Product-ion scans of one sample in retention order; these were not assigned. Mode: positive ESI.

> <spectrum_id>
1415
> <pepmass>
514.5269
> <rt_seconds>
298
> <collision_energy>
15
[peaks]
83.085 : 1,
91.052 : 2,
134.824 : 1,
226.249 : 4,
240.266 : 21,
241.269 : 5,
274.155 : 2,
308.293 : 2,
313.786 : 1,
323.053 : 1,
330.114 : 2,
332.135 : 2,
422.466 : 35,
423.468 : 15,
424.467 : 1,
450.861 : 2,
463.330 : 1,
514.527 : 100

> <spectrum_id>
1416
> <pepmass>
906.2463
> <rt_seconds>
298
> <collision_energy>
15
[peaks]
73.048 : 16,
147.064 : 10,
207.031 : 18,
221.084 : 47,
266.994 : 17,
281.046 : 52,
341.013 : 85,
342.015 : 18,
343.010 : 11,
355.066 : 100,
356.066 : 34,
400.981 : 13,
415.029 : 10,
429.083 : 90,
430.082 : 38,
431.087 : 13,
906.235 : 37,
906.254 : 36

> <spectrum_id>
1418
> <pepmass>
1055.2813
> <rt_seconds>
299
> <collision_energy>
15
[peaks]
207.026 : 14,
207.031 : 32,
221.082 : 85,
222.082 : 26,
277.894 : 14,
281.048 : 91,
282.045 : 22,
283.045 : 20,
341.013 : 38,
355.066 : 100,
356.063 : 59,
357.066 : 44,
429.084 : 31,
430.085 : 13,
503.099 : 27,
505.096 : 15,
1055.266 : 29,
1055.281 : 69

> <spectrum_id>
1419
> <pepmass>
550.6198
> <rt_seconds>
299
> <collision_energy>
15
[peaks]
81.071 : 2,
119.087 : 1,
127.088 : 1,
132.077 : 1,
161.095 : 1,
296.289 : 1,
298.343 : 7,
299.344 : 2,
315.131 : 1,
335.684 : 1,
338.186 : 1,
380.166 : 1,
422.237 : 1,
435.660 : 1,
438.935 : 1,
514.221 : 1,
534.239 : 2,
550.621 : 100

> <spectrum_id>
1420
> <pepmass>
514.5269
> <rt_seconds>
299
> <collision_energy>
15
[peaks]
88.021 : 2,
159.115 : 2,
226.251 : 2,
233.050 : 2,
240.264 : 21,
241.268 : 2,
247.038 : 2,
347.153 : 2,
396.219 : 3,
406.908 : 2,
422.465 : 31,
423.459 : 3,
423.470 : 15,
423.689 : 2,
424.469 : 3,
424.490 : 3,
491.287 : 2,
514.526 : 100

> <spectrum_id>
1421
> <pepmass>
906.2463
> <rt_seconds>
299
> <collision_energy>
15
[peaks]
147.063 : 18,
207.029 : 25,
221.078 : 15,
221.083 : 26,
266.996 : 24,
281.048 : 54,
282.051 : 14,
341.013 : 100,
342.012 : 20,
343.013 : 17,
355.064 : 94,
356.066 : 32,
357.060 : 12,
429.082 : 77,
430.085 : 45,
431.076 : 28,
431.085 : 15,
906.240 : 54

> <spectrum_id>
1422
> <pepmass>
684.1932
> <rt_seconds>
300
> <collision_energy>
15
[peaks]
73.047 : 18,
138.837 : 18,
147.064 : 13,
207.030 : 40,
209.026 : 14,
221.081 : 39,
266.995 : 16,
281.047 : 45,
341.013 : 100,
342.016 : 29,
343.009 : 19,
355.065 : 49,
356.067 : 16,
429.083 : 81,
430.081 : 37,
431.077 : 13,
431.088 : 14,
684.193 : 66

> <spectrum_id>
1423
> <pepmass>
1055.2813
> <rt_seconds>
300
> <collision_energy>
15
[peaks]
147.064 : 19,
207.030 : 37,
208.033 : 23,
221.082 : 62,
222.079 : 14,
223.080 : 18,
266.998 : 19,
281.048 : 100,
282.052 : 19,
283.043 : 18,
341.009 : 40,
342.012 : 14,
355.065 : 90,
356.061 : 45,
357.068 : 14,
429.084 : 45,
503.099 : 14,
1055.281 : 83

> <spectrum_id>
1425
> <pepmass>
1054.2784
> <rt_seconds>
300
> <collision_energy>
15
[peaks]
207.028 : 21,
221.081 : 51,
222.081 : 16,
266.993 : 13,
281.047 : 78,
283.043 : 11,
341.014 : 34,
343.006 : 11,
355.065 : 100,
356.065 : 24,
357.061 : 20,
415.031 : 21,
429.075 : 14,
429.084 : 24,
431.078 : 10,
503.101 : 12,
505.100 : 11,
1054.284 : 57

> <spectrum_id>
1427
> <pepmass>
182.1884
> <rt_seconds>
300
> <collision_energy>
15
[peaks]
83.084 : 29,
106.062 : 27,
109.063 : 38,
115.055 : 69,
117.959 : 75,
123.006 : 52,
126.124 : 87,
146.943 : 56,
151.029 : 29,
154.084 : 100,
154.136 : 27,
165.031 : 60,
168.045 : 63,
182.189 : 67

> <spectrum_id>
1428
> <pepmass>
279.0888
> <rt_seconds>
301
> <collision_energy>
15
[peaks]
91.055 : 5,
119.015 : 6,
129.069 : 5,
136.960 : 7,
141.069 : 8,
152.070 : 7,
154.072 : 8,
171.031 : 5,
171.037 : 10,
173.051 : 8,
173.128 : 4,
177.085 : 4,
183.033 : 7,
189.088 : 5,
201.044 : 100,
202.048 : 19,
264.228 : 4,
279.090 : 66

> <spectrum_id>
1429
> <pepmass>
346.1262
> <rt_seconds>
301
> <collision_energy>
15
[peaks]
95.083 : 20,
107.084 : 44,
115.052 : 27,
119.083 : 27,
134.093 : 18,
135.079 : 87,
135.102 : 23,
136.061 : 41,
137.094 : 20,
145.064 : 19,
152.103 : 26,
163.074 : 100,
179.068 : 17,
226.213 : 24,
241.043 : 27,
254.246 : 44,
286.075 : 18,
287.213 : 19

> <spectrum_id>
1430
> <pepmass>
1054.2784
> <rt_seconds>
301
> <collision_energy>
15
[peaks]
207.029 : 16,
221.078 : 16,
221.083 : 42,
266.997 : 13,
281.047 : 80,
282.046 : 18,
341.014 : 41,
342.012 : 9,
355.065 : 100,
356.063 : 38,
357.058 : 12,
415.032 : 16,
416.032 : 10,
429.083 : 34,
430.080 : 21,
503.102 : 16,
913.466 : 10,
1054.280 : 72

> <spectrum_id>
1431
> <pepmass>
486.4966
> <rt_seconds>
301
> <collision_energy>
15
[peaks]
165.095 : 3,
173.097 : 2,
198.222 : 2,
212.236 : 12,
239.756 : 3,
240.266 : 8,
248.921 : 2,
253.155 : 2,
303.136 : 3,
384.094 : 2,
394.430 : 19,
394.440 : 14,
395.432 : 6,
426.122 : 4,
464.816 : 3,
472.156 : 2,
475.382 : 3,
486.497 : 100

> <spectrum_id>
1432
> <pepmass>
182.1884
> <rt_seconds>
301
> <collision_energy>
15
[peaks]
81.032 : 12,
93.056 : 16,
100.110 : 12,
138.109 : 24,
139.072 : 19,
139.987 : 19,
150.035 : 21,
154.083 : 38,
163.037 : 15,
167.149 : 21,
178.088 : 31,
182.189 : 100

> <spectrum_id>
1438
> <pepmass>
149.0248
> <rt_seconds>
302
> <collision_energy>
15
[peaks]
113.003 : 68,
135.011 : 39,
141.853 : 100,
149.022 : 76

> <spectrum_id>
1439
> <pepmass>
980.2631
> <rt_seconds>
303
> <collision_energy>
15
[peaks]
73.046 : 10,
147.063 : 16,
207.031 : 22,
221.080 : 26,
221.086 : 15,
266.995 : 16,
281.047 : 100,
282.048 : 21,
341.014 : 67,
355.064 : 59,
356.066 : 33,
415.033 : 28,
429.083 : 74,
430.083 : 26,
503.101 : 17,
504.096 : 11,
504.105 : 13,
980.263 : 82

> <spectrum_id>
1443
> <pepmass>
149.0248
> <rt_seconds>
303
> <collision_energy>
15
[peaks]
78.984 : 45,
79.681 : 48,
80.050 : 100,
149.027 : 52

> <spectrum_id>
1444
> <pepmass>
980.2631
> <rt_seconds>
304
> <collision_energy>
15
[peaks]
207.029 : 22,
221.081 : 66,
266.994 : 12,
281.047 : 100,
282.048 : 29,
341.014 : 73,
342.014 : 38,
355.065 : 76,
356.068 : 17,
357.062 : 11,
415.034 : 10,
429.083 : 58,
430.083 : 12,
431.080 : 13,
503.097 : 19,
504.098 : 16,
963.234 : 10,
980.260 : 76

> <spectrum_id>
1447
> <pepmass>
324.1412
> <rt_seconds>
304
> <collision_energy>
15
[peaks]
73.909 : 53,
105.077 : 100,
146.097 : 54,
151.112 : 42,
152.069 : 50,
156.995 : 50,
158.115 : 53,
163.076 : 44,
179.860 : 78,
188.023 : 44,
220.214 : 73,
221.223 : 48,
228.983 : 54,
251.045 : 56,
253.980 : 46,
264.085 : 61,
267.000 : 59,
301.109 : 59

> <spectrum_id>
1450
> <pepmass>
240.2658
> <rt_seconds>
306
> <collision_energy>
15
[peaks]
97.064 : 6,
109.101 : 5,
111.025 : 5,
119.081 : 6,
124.114 : 6,
135.083 : 5,
140.105 : 10,
150.088 : 4,
153.107 : 4,
164.983 : 5,
171.105 : 16,
180.096 : 4,
182.097 : 4,
193.097 : 5,
200.143 : 6,
211.130 : 5,
221.080 : 4,
240.265 : 100

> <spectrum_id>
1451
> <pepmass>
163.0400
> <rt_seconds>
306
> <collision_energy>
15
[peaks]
92.999 : 28,
93.033 : 62,
108.055 : 100,
110.060 : 76,
130.061 : 41,
139.053 : 49,
147.012 : 45,
149.022 : 42

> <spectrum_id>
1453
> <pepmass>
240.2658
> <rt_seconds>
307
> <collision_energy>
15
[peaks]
79.053 : 10,
91.053 : 30,
96.044 : 11,
104.863 : 12,
109.102 : 9,
121.100 : 10,
135.082 : 13,
151.089 : 11,
162.101 : 12,
178.085 : 19,
182.136 : 18,
183.090 : 11,
183.113 : 13,
185.108 : 28,
186.097 : 13,
227.084 : 21,
240.263 : 100,
240.270 : 63

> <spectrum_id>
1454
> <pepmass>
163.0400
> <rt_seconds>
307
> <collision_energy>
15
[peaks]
78.982 : 23,
95.057 : 54,
98.957 : 18,
107.057 : 14,
115.961 : 13,
147.004 : 34,
147.010 : 56,
149.024 : 100

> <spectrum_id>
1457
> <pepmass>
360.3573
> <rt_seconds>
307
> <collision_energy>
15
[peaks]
53.925 : 1,
75.009 : 1,
91.053 : 10,
92.057 : 1,
119.085 : 1,
135.080 : 1,
178.080 : 1,
268.297 : 30,
269.303 : 6,
270.308 : 1,
360.359 : 100

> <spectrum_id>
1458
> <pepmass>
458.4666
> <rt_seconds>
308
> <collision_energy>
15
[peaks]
84.043 : 2,
89.057 : 3,
91.053 : 3,
198.218 : 5,
201.122 : 4,
212.235 : 22,
213.239 : 5,
279.132 : 2,
341.019 : 4,
362.721 : 2,
366.402 : 45,
367.407 : 6,
367.415 : 2,
374.082 : 2,
384.739 : 3,
407.145 : 2,
424.207 : 2,
458.465 : 100

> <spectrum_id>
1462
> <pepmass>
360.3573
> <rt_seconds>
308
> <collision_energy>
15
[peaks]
91.053 : 11,
92.057 : 2,
135.078 : 1,
268.296 : 34,
269.299 : 9,
360.357 : 100

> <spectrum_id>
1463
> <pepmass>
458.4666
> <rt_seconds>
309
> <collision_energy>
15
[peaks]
58.067 : 1,
91.053 : 3,
135.044 : 2,
141.050 : 2,
194.162 : 3,
198.220 : 6,
206.047 : 1,
211.111 : 2,
212.235 : 17,
213.238 : 2,
345.079 : 1,
366.407 : 33,
367.143 : 2,
367.408 : 17,
368.413 : 2,
412.852 : 2,
441.205 : 2,
458.466 : 100

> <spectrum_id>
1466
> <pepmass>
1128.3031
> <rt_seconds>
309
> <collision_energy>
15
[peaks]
147.064 : 11,
207.031 : 28,
221.082 : 72,
222.088 : 14,
281.047 : 51,
282.048 : 21,
295.097 : 13,
341.013 : 52,
342.017 : 18,
343.011 : 11,
355.065 : 100,
356.065 : 34,
357.060 : 21,
415.032 : 11,
429.081 : 94,
430.086 : 39,
503.100 : 16,
1128.292 : 43

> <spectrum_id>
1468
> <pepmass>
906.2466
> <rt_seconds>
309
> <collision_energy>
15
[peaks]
73.046 : 16,
147.064 : 12,
207.031 : 33,
221.082 : 47,
223.077 : 12,
225.046 : 9,
266.996 : 19,
281.048 : 48,
282.046 : 18,
341.015 : 64,
342.012 : 21,
343.011 : 11,
355.066 : 100,
356.066 : 20,
429.082 : 97,
430.085 : 29,
431.080 : 25,
906.247 : 58

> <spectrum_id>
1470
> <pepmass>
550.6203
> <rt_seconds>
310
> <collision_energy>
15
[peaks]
151.148 : 1,
224.075 : 1,
246.967 : 1,
265.263 : 1,
279.830 : 1,
298.338 : 4,
298.346 : 1,
299.350 : 1,
331.385 : 2,
342.208 : 1,
403.248 : 1,
419.856 : 1,
441.127 : 1,
463.528 : 1,
501.195 : 1,
523.828 : 1,
528.289 : 1,
550.620 : 100

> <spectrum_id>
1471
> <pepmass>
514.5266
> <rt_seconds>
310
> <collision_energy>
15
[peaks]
155.081 : 2,
196.038 : 1,
226.250 : 3,
240.266 : 24,
241.259 : 1,
241.269 : 5,
242.273 : 3,
251.173 : 1,
268.299 : 3,
295.993 : 2,
304.803 : 2,
332.142 : 2,
345.155 : 3,
422.466 : 44,
423.474 : 7,
424.475 : 1,
457.215 : 2,
514.528 : 100

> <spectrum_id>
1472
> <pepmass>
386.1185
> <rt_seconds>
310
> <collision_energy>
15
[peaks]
79.053 : 8,
119.082 : 13,
121.024 : 8,
150.117 : 8,
204.175 : 16,
219.171 : 10,
248.087 : 10,
253.967 : 14,
266.996 : 10,
295.207 : 12,
296.333 : 18,
297.268 : 12,
305.036 : 10,
305.151 : 9,
352.144 : 8,
355.068 : 8,
368.108 : 41,
386.117 : 100

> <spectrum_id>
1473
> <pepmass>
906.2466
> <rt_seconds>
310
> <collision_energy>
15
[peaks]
147.062 : 11,
207.029 : 30,
221.082 : 47,
222.081 : 11,
223.078 : 11,
266.995 : 16,
281.048 : 60,
282.050 : 18,
295.102 : 11,
341.013 : 100,
342.010 : 13,
343.012 : 16,
355.065 : 97,
356.064 : 33,
357.065 : 18,
429.083 : 84,
430.082 : 38,
906.251 : 96

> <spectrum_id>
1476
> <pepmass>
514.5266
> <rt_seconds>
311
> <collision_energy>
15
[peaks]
91.054 : 2,
177.103 : 2,
226.251 : 4,
240.267 : 9,
241.269 : 3,
247.133 : 2,
248.160 : 3,
268.295 : 2,
324.695 : 2,
422.467 : 38,
423.457 : 2,
423.470 : 9,
423.482 : 2,
423.660 : 1,
424.363 : 2,
424.471 : 2,
459.173 : 1,
514.528 : 100

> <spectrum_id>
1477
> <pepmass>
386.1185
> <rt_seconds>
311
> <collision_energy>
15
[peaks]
89.058 : 7,
106.073 : 7,
123.081 : 11,
171.025 : 7,
190.168 : 10,
191.034 : 7,
204.102 : 7,
238.252 : 8,
250.105 : 7,
266.996 : 17,
277.323 : 6,
299.167 : 7,
304.220 : 8,
316.944 : 9,
344.273 : 10,
368.336 : 10,
376.893 : 15,
386.119 : 100

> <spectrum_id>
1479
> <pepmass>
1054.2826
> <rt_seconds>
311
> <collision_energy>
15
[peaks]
73.046 : 16,
147.064 : 28,
207.027 : 20,
221.082 : 66,
222.084 : 19,
281.047 : 100,
282.048 : 15,
341.013 : 35,
342.013 : 17,
355.063 : 32,
355.069 : 59,
356.061 : 27,
400.979 : 10,
415.035 : 13,
429.084 : 60,
503.101 : 18,
1054.274 : 37,
1054.295 : 19

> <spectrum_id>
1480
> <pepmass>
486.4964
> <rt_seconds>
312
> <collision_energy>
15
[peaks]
124.082 : 2,
174.156 : 3,
198.147 : 2,
198.171 : 3,
202.017 : 2,
212.237 : 5,
213.115 : 2,
215.104 : 3,
226.251 : 3,
227.079 : 2,
240.263 : 7,
240.269 : 7,
302.171 : 2,
391.408 : 3,
394.438 : 30,
395.439 : 12,
425.440 : 3,
486.496 : 100

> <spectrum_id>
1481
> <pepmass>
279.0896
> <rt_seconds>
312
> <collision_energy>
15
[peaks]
63.996 : 4,
77.040 : 5,
78.982 : 4,
95.002 : 5,
114.089 : 4,
121.099 : 4,
128.062 : 10,
129.070 : 7,
149.095 : 8,
171.033 : 27,
173.050 : 16,
195.116 : 6,
201.044 : 100,
202.048 : 15,
206.117 : 6,
217.083 : 10,
225.050 : 6,
279.092 : 45

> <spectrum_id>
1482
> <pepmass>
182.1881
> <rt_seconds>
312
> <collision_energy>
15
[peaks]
77.040 : 12,
92.999 : 98,
98.962 : 14,
100.111 : 24,
105.069 : 26,
106.064 : 30,
117.017 : 23,
139.074 : 27,
151.031 : 15,
153.070 : 14,
154.086 : 76,
155.088 : 39,
163.040 : 23,
164.043 : 45,
166.030 : 20,
168.048 : 16,
172.037 : 13,
182.190 : 100

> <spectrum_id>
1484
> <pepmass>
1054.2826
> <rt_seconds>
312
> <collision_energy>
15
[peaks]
73.046 : 21,
207.029 : 16,
221.081 : 48,
266.996 : 19,
281.048 : 57,
282.047 : 13,
341.009 : 14,
341.016 : 22,
342.015 : 10,
355.066 : 100,
356.064 : 20,
415.029 : 19,
429.076 : 15,
429.085 : 37,
431.081 : 10,
503.096 : 19,
504.100 : 7,
1054.282 : 51

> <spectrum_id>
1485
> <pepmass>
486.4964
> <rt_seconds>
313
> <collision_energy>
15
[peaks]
78.984 : 3,
122.076 : 2,
166.074 : 3,
182.096 : 4,
198.219 : 3,
212.237 : 13,
213.239 : 2,
229.115 : 2,
240.264 : 13,
271.144 : 3,
275.203 : 4,
345.271 : 2,
368.191 : 3,
394.434 : 41,
395.436 : 19,
472.282 : 3,
473.032 : 2,
486.497 : 100

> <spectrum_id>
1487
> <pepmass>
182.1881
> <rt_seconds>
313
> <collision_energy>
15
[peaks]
73.953 : 24,
83.082 : 29,
100.109 : 26,
100.113 : 28,
100.892 : 17,
101.960 : 22,
106.062 : 31,
106.068 : 65,
128.063 : 21,
149.019 : 22,
149.025 : 50,
153.033 : 17,
154.083 : 76,
168.092 : 40,
180.077 : 23,
182.187 : 100

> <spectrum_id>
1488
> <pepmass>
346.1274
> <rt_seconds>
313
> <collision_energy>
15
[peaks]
54.924 : 24,
105.068 : 21,
107.084 : 43,
121.099 : 28,
134.094 : 17,
135.078 : 100,
137.087 : 27,
161.037 : 18,
163.072 : 45,
177.022 : 31,
178.088 : 29,
205.188 : 19,
209.074 : 26,
210.144 : 22,
213.058 : 21,
226.106 : 18,
226.212 : 26,
254.246 : 37

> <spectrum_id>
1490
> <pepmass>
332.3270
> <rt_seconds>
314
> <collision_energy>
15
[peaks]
91.054 : 16,
92.057 : 2,
240.265 : 40,
241.269 : 7,
332.327 : 100

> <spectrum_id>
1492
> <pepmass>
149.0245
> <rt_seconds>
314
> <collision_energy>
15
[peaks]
107.978 : 100,
111.052 : 50,
116.049 : 57,
135.051 : 42

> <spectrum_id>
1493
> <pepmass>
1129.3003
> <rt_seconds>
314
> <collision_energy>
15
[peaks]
147.065 : 19,
207.029 : 39,
221.082 : 100,
222.083 : 23,
281.047 : 64,
282.049 : 19,
341.013 : 52,
342.011 : 14,
343.019 : 14,
355.065 : 96,
356.065 : 53,
357.060 : 32,
429.081 : 68,
430.086 : 21,
431.083 : 20,
503.109 : 13,
605.181 : 12,
1129.300 : 90

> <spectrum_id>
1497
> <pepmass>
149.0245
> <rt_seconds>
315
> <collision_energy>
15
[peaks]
78.982 : 100,
149.027 : 27

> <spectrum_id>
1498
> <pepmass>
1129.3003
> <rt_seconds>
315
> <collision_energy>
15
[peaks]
147.064 : 14,
221.082 : 57,
266.994 : 17,
281.048 : 66,
282.048 : 24,
283.043 : 17,
326.961 : 11,
341.012 : 33,
342.014 : 13,
355.067 : 100,
356.066 : 28,
357.065 : 19,
415.029 : 13,
429.081 : 54,
430.086 : 15,
431.082 : 11,
1129.298 : 57,
1129.316 : 15

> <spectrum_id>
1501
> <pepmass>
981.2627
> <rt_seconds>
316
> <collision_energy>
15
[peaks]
147.065 : 21,
207.028 : 19,
221.082 : 74,
222.078 : 18,
281.047 : 100,
282.050 : 21,
283.044 : 21,
295.101 : 18,
341.014 : 50,
355.064 : 66,
356.068 : 19,
415.033 : 17,
429.082 : 65,
430.085 : 17,
503.101 : 24,
504.103 : 26,
981.258 : 46,
981.274 : 35

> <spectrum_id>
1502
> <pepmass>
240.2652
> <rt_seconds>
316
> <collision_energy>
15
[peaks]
79.052 : 10,
82.065 : 15,
85.892 : 9,
127.025 : 25,
134.009 : 14,
134.055 : 9,
135.078 : 13,
136.108 : 14,
136.112 : 9,
172.113 : 9,
177.035 : 9,
181.086 : 12,
184.027 : 11,
194.121 : 22,
196.062 : 9,
213.034 : 11,
226.038 : 16,
240.266 : 100

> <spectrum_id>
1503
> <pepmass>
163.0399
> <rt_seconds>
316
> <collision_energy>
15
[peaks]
73.048 : 57,
124.038 : 35,
134.827 : 76,
145.063 : 100,
147.006 : 67,
148.018 : 57,
149.025 : 57,
159.033 : 35

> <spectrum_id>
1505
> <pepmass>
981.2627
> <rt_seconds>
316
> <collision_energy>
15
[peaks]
147.064 : 15,
207.029 : 22,
221.082 : 52,
266.995 : 15,
281.048 : 83,
282.047 : 26,
283.048 : 23,
341.014 : 65,
355.066 : 42,
356.067 : 22,
357.064 : 14,
415.029 : 19,
429.077 : 20,
429.086 : 31,
430.083 : 15,
431.083 : 18,
504.105 : 15,
981.263 : 100

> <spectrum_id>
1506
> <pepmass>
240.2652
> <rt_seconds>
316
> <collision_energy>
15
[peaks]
82.063 : 11,
121.065 : 12,
136.051 : 10,
136.077 : 24,
145.097 : 9,
151.093 : 12,
152.107 : 12,
181.087 : 9,
184.105 : 8,
184.162 : 9,
192.000 : 8,
201.134 : 8,
206.099 : 13,
224.107 : 24,
224.807 : 12,
226.087 : 9,
226.097 : 10,
240.266 : 100

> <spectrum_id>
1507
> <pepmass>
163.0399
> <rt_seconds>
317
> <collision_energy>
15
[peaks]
92.999 : 94,
121.023 : 100,
138.065 : 80,
146.024 : 77,
149.026 : 49,
151.062 : 83

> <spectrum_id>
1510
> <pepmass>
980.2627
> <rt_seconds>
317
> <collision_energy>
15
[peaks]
73.046 : 10,
147.067 : 20,
207.030 : 24,
221.080 : 52,
266.997 : 9,
281.048 : 100,
282.050 : 9,
283.046 : 10,
341.014 : 64,
342.016 : 17,
355.064 : 48,
356.063 : 17,
415.034 : 9,
429.082 : 48,
430.082 : 23,
503.102 : 8,
504.096 : 14,
980.263 : 70

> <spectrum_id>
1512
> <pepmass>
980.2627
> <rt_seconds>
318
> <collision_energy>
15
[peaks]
180.000 : 11,
181.966 : 11,
207.030 : 27,
221.080 : 36,
281.047 : 100,
282.046 : 25,
295.096 : 12,
341.013 : 39,
342.014 : 10,
355.064 : 43,
356.062 : 16,
357.063 : 10,
415.030 : 33,
429.082 : 80,
430.081 : 35,
503.104 : 26,
505.094 : 11,
980.264 : 69

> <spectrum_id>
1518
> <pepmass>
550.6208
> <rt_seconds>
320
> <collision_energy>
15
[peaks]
69.033 : 1,
112.074 : 1,
118.075 : 2,
121.101 : 1,
295.311 : 1,
298.344 : 7,
299.344 : 2,
310.302 : 1,
324.291 : 1,
349.915 : 1,
353.096 : 1,
428.091 : 1,
449.414 : 2,
499.117 : 1,
508.260 : 1,
512.764 : 1,
528.006 : 2,
550.621 : 100

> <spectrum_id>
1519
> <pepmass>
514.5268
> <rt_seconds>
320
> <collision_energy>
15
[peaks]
146.056 : 2,
203.070 : 2,
225.099 : 2,
226.249 : 2,
240.263 : 16,
241.273 : 2,
316.154 : 1,
320.907 : 1,
365.178 : 2,
388.049 : 2,
422.466 : 46,
423.471 : 19,
456.192 : 2,
487.813 : 1,
500.355 : 2,
514.527 : 100

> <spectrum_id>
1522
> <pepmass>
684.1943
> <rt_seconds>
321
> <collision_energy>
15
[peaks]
147.064 : 13,
207.031 : 32,
221.081 : 43,
250.968 : 7,
266.997 : 36,
267.991 : 8,
281.049 : 22,
282.051 : 7,
341.013 : 100,
342.014 : 28,
343.011 : 17,
355.067 : 28,
400.981 : 12,
429.082 : 47,
430.083 : 24,
431.073 : 9,
431.085 : 8,
684.193 : 38

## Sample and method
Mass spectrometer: Waters SYNAPT G2-S
